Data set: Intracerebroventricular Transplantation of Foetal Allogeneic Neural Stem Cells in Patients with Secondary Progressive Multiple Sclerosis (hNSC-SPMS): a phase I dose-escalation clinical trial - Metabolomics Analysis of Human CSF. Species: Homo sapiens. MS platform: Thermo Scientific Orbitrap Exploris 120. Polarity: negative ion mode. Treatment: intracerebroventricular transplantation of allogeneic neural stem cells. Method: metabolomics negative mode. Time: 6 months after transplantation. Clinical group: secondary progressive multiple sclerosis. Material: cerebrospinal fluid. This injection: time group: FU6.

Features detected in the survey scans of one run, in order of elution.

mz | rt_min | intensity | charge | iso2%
129.0557 | 2.03 | 1.4e5 | - | -
435.2517 | 2.03 | 1.3e5 | - | -
522.1374 | 2.03 | 1.1e5 | - | -
374.0439 | 2.04 | 8.9e5 | 1 | -
270.2075 | 2.04 | 6.5e5 | - | -
277.1445 | 2.04 | 6.0e5 | 1 | -
391.0556 | 2.04 | 1.9e5 | - | -
454.0516 | 2.04 | 1.0e5 | - | -
165.0557 | 2.04 | 7.3e4 | - | -
375.0419 | 2.04 | 6.7e5 | - | -
427.0324 | 2.04 | 4.2e5 | 1 | 41
158.0612 | 2.04 | 2.9e5 | - | -
420.1527 | 2.04 | 1.1e5 | - | -
372.2757 | 2.04 | 8.0e4 | - | -
112.0517 | 2.04 | 7.9e4 | - | -
163.0765 | 2.05 | 1.1e6 | - | -
381.2316 | 2.05 | 6.6e5 | - | -
417.2105 | 2.05 | 6.2e5 | 1 | -
418.3255 | 2.05 | 1.4e5 | - | -
122.9513 | 2.05 | 9.7e4 | - | -
447.1679 | 2.05 | 6.7e4 | - | -
83.0251 | 2.05 | 6.4e4 | - | -
227.1653 | 2.05 | 6.3e5 | - | -
425.2578 | 2.05 | 4.1e5 | - | -
152.0353 | 2.05 | 3.4e5 | - | -
116.9725 | 2.05 | 2.0e5 | - | -
191.0713 | 2.05 | 1.6e5 | - | -
241.0025 | 2.05 | 1.0e5 | - | -
368.2654 | 2.05 | 9.9e4 | - | -
248.0799 | 2.05 | 7.5e4 | - | -
255.0546 | 2.05 | 1.4e6 | - | -
275.1141 | 2.05 | 1.2e6 | - | -
215.1653 | 2.05 | 9.2e5 | - | -
376.0233 | 2.05 | 6.2e5 | - | -
357.0138 | 2.05 | 5.9e5 | - | -
316.0745 | 2.05 | 4.7e5 | - | -
377.0212 | 2.05 | 4.6e5 | 1 | -
335.1353 | 2.05 | 3.5e5 | - | -
283.0494 | 2.05 | 2.7e5 | - | -
411.0012 | 2.05 | 2.1e5 | - | -
